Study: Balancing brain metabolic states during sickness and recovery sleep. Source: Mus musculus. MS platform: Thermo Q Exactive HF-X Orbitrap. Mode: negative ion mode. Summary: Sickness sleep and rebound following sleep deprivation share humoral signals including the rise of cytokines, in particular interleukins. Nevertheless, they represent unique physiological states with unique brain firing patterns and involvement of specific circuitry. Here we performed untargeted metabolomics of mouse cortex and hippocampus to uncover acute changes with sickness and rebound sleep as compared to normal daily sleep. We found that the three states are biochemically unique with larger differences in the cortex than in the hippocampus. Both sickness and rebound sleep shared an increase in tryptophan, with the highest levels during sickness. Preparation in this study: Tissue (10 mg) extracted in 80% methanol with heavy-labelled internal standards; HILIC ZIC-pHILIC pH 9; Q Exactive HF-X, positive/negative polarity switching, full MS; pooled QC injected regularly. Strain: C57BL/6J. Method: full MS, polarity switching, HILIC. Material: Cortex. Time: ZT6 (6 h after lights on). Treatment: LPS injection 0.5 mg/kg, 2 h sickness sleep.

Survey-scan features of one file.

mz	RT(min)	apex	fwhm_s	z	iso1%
389.0119	8.32	4.3e5	8	-	-
121.0292	8.34	4.2e6	12	-	-
373.0380	8.34	2.4e6	9	1	28
253.0015	8.34	1.5e6	9	1	9
350.0483	8.34	1.4e6	10	-	-
156.9457	8.34	1.2e6	24	-	-
348.9321	8.34	8.6e5	9	-	-
437.0188	8.34	6.7e5	9	-	-
71.0136	8.34	6.2e5	19	-	-
113.0241	8.34	5.9e5	16	-	-
234.9909	8.34	5.6e5	9	-	-
423.0943	8.34	5.2e5	9	-	-
201.0208	8.34	5.0e5	13	-	-
358.9738	8.34	3.3e5	9	-	-
93.0343	8.36	4.4e6	9	-	-
118.0506	8.36	4.1e6	11	-	-
219.1749	8.36	3.6e6	10	-	-
87.0449	8.36	3.3e6	18	-	-
358.0456	8.36	3.0e6	13	1	15
129.0917	8.36	2.4e6	9	-	-
111.0084	8.36	1.8e6	10	-	-
135.0295	8.36	1.6e6	11	-	-
393.0474	8.36	6.8e5	12	-	-
421.0786	8.36	6.4e5	10	1	25
278.9978	8.36	5.0e5	20	-	-
127.0033	8.36	3.0e5	19	-	-
126.0027	8.37	1.2e6	3	-	-
322.0206	8.37	7.5e5	7	-	-
79.9570	8.37	5.7e5	4	-	-
321.0128	8.37	5.4e5	6	-	-
257.0062	8.37	4.6e5	10	-	-
271.0034	8.39	1.9e6	6	-	-
335.0945	8.39	1.4e6	7	-	-
175.7007	8.39	4.6e5	11	-	-
174.3518	8.39	4.4e5	11	2	22
175.0329	8.39	4.2e5	11	-	-
199.0372	8.39	3.2e5	11	-	-
299.9706	8.39	3.0e5	8	-	-
143.1073	8.41	3.6e6	20	-	-
175.0425	8.41	3.1e6	8	1	8
96.9693	8.41	2.0e6	17	-	-
123.0611	8.41	1.6e6	9	-	-
171.0061	8.41	6.9e5	4	-	-
177.0307	8.41	6.9e5	12	-	-
286.9773	8.41	3.5e5	4	-	-
299.0530	8.45	1.4e6	11	1	12
254.6972	8.45	4.1e5	8	-	-
157.1229	8.47	4.5e6	17	-	-
93.0343	8.47	4.4e6	10	-	-
138.0192	8.47	3.9e6	20	-	-
129.0916	8.47	2.5e6	16	-	-
101.0605	8.49	4.4e6	15	-	-
81.9529	8.49	5.7e5	6	-	-
121.0292	8.52	3.8e6	4	-	-
78.9588	8.52	1.1e6	11	-	-
874.0951	8.52	7.3e5	10	1	39
80.9649	8.52	4.6e5	16	-	-
189.0876	8.52	3.6e5	7	-	-
499.0503	8.54	3.7e6	10	1	9
624.0651	8.54	1.5e6	11	1	13
749.0803	8.54	1.0e6	12	-	-
125.0040	8.56	2.7e6	11	-	-
111.9468	8.56	2.1e6	12	-	-
106.9805	8.56	8.8e5	11	-	-
374.0354	8.56	3.8e5	10	-	-
167.9967	8.56	3.2e5	8	-	-
506.1236	8.58	1.1e6	9	-	-
124.4100	8.58	7.2e5	11	-	-
250.0207	8.58	5.2e5	9	-	-
231.0979	8.58	3.0e5	8	-	-
130.0614	8.60	1.2e6	6	-	-
181.0266	8.60	7.5e5	11	-	-
316.0334	8.60	7.2e5	11	-	-
123.6059	8.60	7.0e5	11	-	-
242.0793	8.60	6.1e5	11	-	-
167.0110	8.60	3.6e5	9	-	-
756.1529	8.60	2.9e5	10	-	-
93.0343	8.62	4.3e6	8	-	-
121.0292	8.62	4.2e6	4	-	-
123.9971	8.62	3.2e6	3	-	-
226.0480	8.62	3.0e6	9	1	7
78.9588	8.62	2.0e6	4	1	7
152.9953	8.62	9.6e5	9	-	-
631.1384	8.62	5.9e5	8	-	-
134.0468	8.62	5.5e5	31	-	-
230.0190	8.62	3.1e5	8	-	-
84.0089	8.63	1.8e6	119	-	-
112.0513	8.63	1.3e6	26	-	-
254.0333	8.63	3.8e5	13	-	-
96.9693	8.65	2.0e6	6	-	-
116.9282	8.65	4.7e5	19	-	-
505.1051	8.65	3.6e5	4	-	-
121.0292	8.67	4.0e6	4	-	-
387.1641	8.67	2.1e6	6	1	14
195.0504	8.67	1.6e6	12	1	10
130.0732	8.67	4.6e5	6	-	-
471.0693	8.69	4.1e6	7	1	10
386.1454	8.69	4.8e5	6	-	-
134.0467	8.73	8.9e5	8	-	-
125.0174	8.73	8.2e5	9	-	-
202.0716	8.73	7.9e5	10	-	-
86.7654	8.73	2.8e5	6	-	-
129.0190	8.75	3.7e6	8	-	-
143.1072	8.75	2.8e6	7	-	-
87.0085	8.75	2.4e6	8	-	-
131.0587	8.75	1.8e6	9	-	-
346.1101	8.75	9.9e5	8	1	18
341.1491	8.75	6.0e5	8	-	-
739.2635	8.75	4.9e5	8	-	-
346.0906	8.75	3.8e5	10	-	-
152.0436	8.75	3.4e5	11	-	-
97.0279	8.75	3.3e5	8	-	-
147.0295	8.77	4.3e6	10	-	-
392.2002	8.77	2.0e6	8	1	17
477.1241	8.77	1.3e6	8	1	16
608.1939	8.77	1.2e6	8	1	24
89.0371	8.77	1.0e6	8	-	-
92.0472	8.77	9.1e5	10	-	-
96.0200	8.77	8.2e5	8	-	-
283.1129	8.77	4.7e5	10	-	-
654.3391	8.77	4.2e5	7	-	-
693.1181	8.78	4.1e6	9	1	23
73.0292	8.78	2.3e6	9	-	-
130.0494	8.78	1.4e6	9	-	-
130.0739	8.78	1.1e6	9	-	-
249.0544	8.78	4.4e5	11	-	-
253.1300	8.78	3.7e5	9	-	-
126.0305	8.78	3.5e5	16	-	-
664.1165	8.78	3.2e5	9	-	-
101.0604	8.80	4.1e6	12	-	-
86.5147	8.80	2.8e6	9	-	-
88.0469	8.80	1.5e6	6	-	-
424.0322	8.80	4.5e5	12	-	-
89.0435	8.84	2.7e6	6	-	-
458.0474	8.84	5.1e5	7	-	-
78.9588	8.86	4.3e6	12	-	-
87.0449	8.86	3.6e6	10	-	-
73.0293	8.86	2.4e6	6	-	-
143.1073	8.88	3.4e6	20	-	-
653.1389	8.88	3.4e6	6	1	23
215.1144	8.88	2.9e5	8	-	-
431.0901	8.90	1.7e6	9	1	13
418.0681	8.90	8.3e5	8	-	-
306.0595	8.90	4.6e5	9	-	-
94.9900	8.90	2.8e5	11	-	-
108.0121	8.90	2.8e5	10	-	-
115.0761	8.91	4.8e6	8	-	-
161.0451	8.91	4.6e6	7	1	7
129.0917	8.91	2.9e6	36	-	-
80.9745	8.91	2.8e6	8	-	-
306.1213	8.91	1.6e6	11	1	13
103.9986	8.91	3.2e5	45	-	-
302.0988	8.91	3.1e5	9	-	-
498.1026	8.91	2.9e5	6	-	-
101.0605	8.93	4.6e6	16	-	-
254.0777	8.93	1.7e6	9	1	15
210.0879	8.93	1.0e6	9	-	-
145.0747	8.93	8.3e5	6	-	-
969.1851	8.93	6.0e5	8	1	55
129.5404	8.93	5.4e5	9	-	-
179.0458	8.93	3.7e5	8	-	-
153.0665	8.93	3.2e5	8	-	-
613.1595	8.95	3.9e6	8	1	20
307.0738	8.95	3.1e6	9	-	-
76.5199	8.95	3.1e6	8	-	-
73.0293	8.95	2.7e6	18	1	5
76.5206	8.95	2.6e6	9	-	-
288.0653	8.95	2.2e6	9	1	9
146.0583	8.95	1.5e6	4	-	-
145.0468	8.95	1.3e6	4	-	-
160.0069	8.95	7.9e5	9	-	-
388.0577	8.95	7.5e5	10	-	-
135.5404	8.95	5.9e5	9	-	-
260.0882	8.95	4.7e5	10	-	-
197.0562	8.95	4.0e5	9	-	-
76.7707	8.95	3.7e5	10	-	-
218.0665	8.95	3.7e5	9	-	-
307.6411	8.95	3.2e5	8	-	-
99.0449	8.95	3.1e5	16	-	-
361.9956	8.95	2.9e5	17	-	-
121.0292	8.97	4.1e6	13	-	-
145.0755	8.97	2.1e6	6	-	-
153.5321	8.97	1.5e6	9	-	-
228.0985	8.97	9.9e5	10	1	15
143.0459	8.97	9.0e5	10	-	-
227.0433	8.97	6.3e5	6	-	-
177.0335	8.97	5.5e5	9	-	-
153.0327	8.97	4.1e5	7	2	33
145.0517	8.97	3.8e5	8	-	-
109.0404	8.97	3.2e5	10	-	-
185.0563	8.97	3.1e5	9	-	-
306.0841	8.99	1.9e6	10	-	-
291.1305	8.99	1.1e6	6	-	-
306.0892	8.99	9.5e5	10	-	-
635.1415	8.99	5.3e5	10	-	-
144.5541	8.99	3.1e5	8	-	-
167.0434	8.99	3.1e5	9	-	-
145.5717	8.99	3.0e5	7	-	-
306.0434	8.99	2.8e5	7	-	-
131.0457	9.01	1.2e6	3	-	-
101.0717	9.01	1.0e6	9	-	-
125.0353	9.01	6.3e5	10	-	-
107.0248	9.01	4.2e5	10	-	-
410.0491	9.01	4.0e5	10	-	-
286.0595	9.01	3.1e5	12	-	-
131.0346	9.01	2.9e5	26	-	-
219.1749	9.03	4.5e6	47	-	-
146.0307	9.03	3.5e6	6	-	-
328.0577	9.03	1.8e6	13	-	-
314.0963	9.03	4.1e5	7	-	-
292.1145	9.03	3.8e5	6	-	-
809.1549	9.03	3.0e5	7	-	-
241.2168	9.03	2.8e5	8	-	-
171.0659	9.03	2.8e5	13	-	-
87.0449	9.04	3.5e6	18	-	-
145.0498	9.04	1.1e6	7	-	-
144.0665	9.04	7.7e5	9	-	-
121.0404	9.04	4.7e5	18	-	-
482.0395	9.04	3.8e5	12	-	-
214.0481	9.04	3.8e5	3	-	-
344.0314	9.04	3.4e5	10	-	-
146.0582	9.06	3.9e6	8	-	-
146.0399	9.06	2.5e6	8	-	-
131.0006	9.06	2.2e6	8	-	-
487.1772	9.06	1.3e6	8	-	-
199.0372	9.06	7.2e5	9	-	-
348.0339	9.06	3.7e5	4	-	-
151.0557	9.06	3.1e5	9	-	-
113.0354	9.06	2.9e5	12	-	-
146.0411	9.08	4.2e6	10	-	-
143.1075	9.08	3.7e6	17	-	-
131.0459	9.08	2.4e6	7	-	-
231.0617	9.08	1.5e6	9	-	-
146.0349	9.08	1.1e6	10	-	-
146.0774	9.08	1.1e6	7	-	-
145.5327	9.08	8.0e5	6	-	-
146.5610	9.08	7.9e5	6	-	-
174.8983	9.08	5.9e5	27	-	-
172.9004	9.08	4.6e5	29	-	-
129.0320	9.08	2.9e5	14	-	-
263.0085	9.10	4.7e6	9	1	5
146.0514	9.10	2.3e6	6	-	-
357.1330	9.10	7.0e5	9	-	-
365.1345	9.10	6.8e5	10	-	-
250.0191	9.10	6.1e5	9	-	-
100.0402	9.10	3.9e5	8	-	-
466.1227	9.10	3.8e5	6	-	-
302.0987	9.10	3.6e5	8	-	-
174.9562	9.12	4.0e6	19	-	-
174.0403	9.12	3.4e6	4	-	-
315.0804	9.12	2.8e6	8	1	12
293.0985	9.12	2.1e6	9	1	12
234.9229	9.12	4.4e5	9	-	-
331.0542	9.12	3.9e5	9	-	-
107.0662	9.12	3.8e5	10	-	-
351.0132	9.12	3.5e5	9	-	-
496.1470	9.12	3.4e5	6	-	-
228.0274	9.14	3.8e6	3	1	10
175.0243	9.14	2.4e6	12	-	-
349.0180	9.14	9.2e5	8	-	-
168.0274	9.14	9.1e5	10	-	-
245.9705	9.14	4.9e5	9	-	-
105.0554	9.14	4.6e5	130	-	-
101.0241	9.16	1.4e6	38	-	-
261.0723	9.16	1.2e6	9	-	-
204.0508	9.16	4.5e5	11	-	-
327.9960	9.16	3.7e5	9	-	-
250.0091	9.17	8.4e5	6	-	-
102.0639	9.17	8.0e5	13	-	-
382.5494	9.17	6.7e5	10	-	-
388.0577	9.17	5.6e5	8	-	-
254.6972	9.17	5.4e5	11	-	-
343.0563	9.17	4.4e5	11	-	-
207.0141	9.17	3.4e5	17	-	-
251.9729	9.17	3.0e5	6	-	-
501.0670	9.17	2.9e5	7	-	-
158.9515	9.19	4.3e6	6	-	-
222.9228	9.19	3.4e6	4	-	-
329.1112	9.19	9.1e5	7	-	-
236.9287	9.19	7.6e5	8	-	-
292.0618	9.19	6.9e5	9	-	-
411.0928	9.19	5.5e5	4	-	-
92.0214	9.19	4.2e5	122	-	-
766.1069	9.19	3.5e5	8	-	-
157.1229	9.21	4.8e6	22	-	-
264.0400	9.21	2.5e6	8	-	-
184.9381	9.21	5.9e5	8	-	-
121.0291	9.23	4.1e6	12	-	-
114.0193	9.23	2.5e6	4	-	-
346.0217	9.23	6.5e5	7	-	-
282.8894	9.23	5.8e5	8	-	-
82.9787	9.23	4.0e5	8	-	-
154.0271	9.23	3.9e5	9	-	-
178.0536	9.25	4.0e6	4	-	-
174.0210	9.25	3.8e6	4	-	-
222.9229	9.25	3.7e6	6	-	-
115.0033	9.25	3.0e6	4	-	-
122.9849	9.25	1.5e6	9	-	-
152.0114	9.25	1.5e6	10	-	-
95.9615	9.25	1.1e6	8	-	-
428.0035	9.25	9.6e5	6	-	-
286.8942	9.25	9.3e5	7	-	-
244.9380	9.25	8.0e5	7	-	-
168.0427	9.25	2.9e5	9	-	-
156.0298	9.27	4.4e6	4	-	-
204.9123	9.27	1.6e6	9	-	-
180.8993	9.27	8.5e5	11	-	-
101.0605	9.29	4.4e6	18	-	-
256.0221	9.29	4.1e6	8	1	8
175.0375	9.29	3.9e6	4	1	15
87.0449	9.29	3.5e6	18	-	-
439.0878	9.29	7.3e5	7	-	-
130.0950	9.29	3.7e5	20	-	-
318.0117	9.29	3.0e5	13	-	-
157.1230	9.30	4.4e6	9	-	-
160.0610	9.30	2.1e6	10	-	-
296.0298	9.30	1.4e6	8	-	-
357.1060	9.30	7.7e5	7	-	-
278.0040	9.30	4.2e5	9	-	-
140.0114	9.30	3.6e5	11	-	-
479.0952	9.30	3.1e5	8	-	-
152.9955	9.30	2.9e5	19	-	-
131.0539	9.32	3.6e6	10	1	9
174.0515	9.32	2.6e6	9	-	-
174.0264	9.32	2.5e6	8	-	-
174.0318	9.32	2.3e6	4	-	-
174.0496	9.32	2.2e6	9	-	-
397.1135	9.32	4.9e5	10	-	-
130.0618	9.32	4.4e5	14	-	-
132.0547	9.32	4.3e5	11	-	-
238.9039	9.32	3.1e5	11	-	-
143.1073	9.34	3.7e6	13	-	-
86.5165	9.34	2.3e6	9	-	-
84.0452	9.34	6.1e5	9	-	-
130.0626	9.34	6.1e5	10	-	-
130.0392	9.34	5.4e5	12	-	-
532.1536	9.34	4.9e5	11	-	-
572.1613	9.34	4.8e5	9	-	-
173.3735	9.36	1.6e6	6	2	23
389.0959	9.36	1.5e6	9	-	-
174.7109	9.36	1.5e6	9	-	-
71.0136	9.36	5.7e5	11	-	-
425.1355	9.36	4.1e5	8	-	-
124.0400	9.36	3.5e5	14	-	-
137.0402	9.38	3.7e6	10	-	-
74.0245	9.38	2.0e6	10	-	-
429.1034	9.38	7.4e5	6	-	-
133.0268	9.38	5.2e5	8	-	-
96.9928	9.38	4.6e5	14	-	-
362.9972	9.38	4.2e5	8	-	-
135.0448	9.38	3.8e5	41	-	-
343.0904	9.38	3.1e5	11	-	-
273.0375	9.40	4.5e6	8	-	-
174.0324	9.40	2.7e6	11	-	-
174.0284	9.40	2.3e6	11	-	-
84.0089	9.40	2.0e6	50	-	-
161.0451	9.40	8.0e5	11	-	-
108.0421	9.40	6.3e5	10	-	-
205.9599	9.40	6.2e5	12	-	-
98.0244	9.40	6.1e5	64	-	-
171.1024	9.40	4.7e5	7	-	-
307.1141	9.40	3.3e5	8	-	-
121.0291	9.42	4.2e6	9	-	-
138.0192	9.42	3.8e6	17	-	-
371.0700	9.42	2.6e6	8	1	14
320.9866	9.42	8.0e5	9	-	-
273.9655	9.42	6.2e5	17	-	-
411.0775	9.42	5.9e5	9	-	-
93.0186	9.42	3.4e5	51	-	-
171.1386	9.43	1.6e6	102	-	-
557.0792	9.43	6.0e5	15	-	-
182.9636	9.43	3.3e5	12	-	-
329.0595	9.45	5.9e5	7	-	-
382.0996	9.45	5.7e5	9	-	-
106.0408	9.45	4.0e5	6	-	-
196.0223	9.45	3.9e5	17	-	-
386.0616	9.45	3.1e5	4	-	-
234.9229	9.47	4.3e5	34	-	-
346.0539	9.49	1.8e6	9	1	12
154.0118	9.49	3.3e5	8	-	-
117.0189	9.51	4.2e6	3	1	17
138.0192	9.51	3.9e6	12	-	-
135.0295	9.51	2.2e6	8	-	-
112.0513	9.51	2.1e6	6	-	-
300.0482	9.51	1.4e6	10	1	10
343.0192	9.51	8.3e5	6	-	-
304.0431	9.51	5.2e5	7	-	-
103.0034	9.51	3.7e5	9	-	-
212.9621	9.51	3.5e5	7	-	-
230.0217	9.51	2.9e5	13	-	-
129.0917	9.53	2.6e6	6	-	-
146.0455	9.53	1.8e6	13	1	6
248.9831	9.53	8.0e5	8	-	-
252.9878	9.53	3.1e5	8	-	-
224.0229	9.53	2.9e5	7	-	-
247.0483	9.53	2.9e5	12	-	-
495.0413	9.55	1.9e6	7	1	14
174.0877	9.55	8.4e5	9	-	-
498.9917	9.55	5.2e5	9	1	14
560.0792	9.55	4.7e5	8	-	-
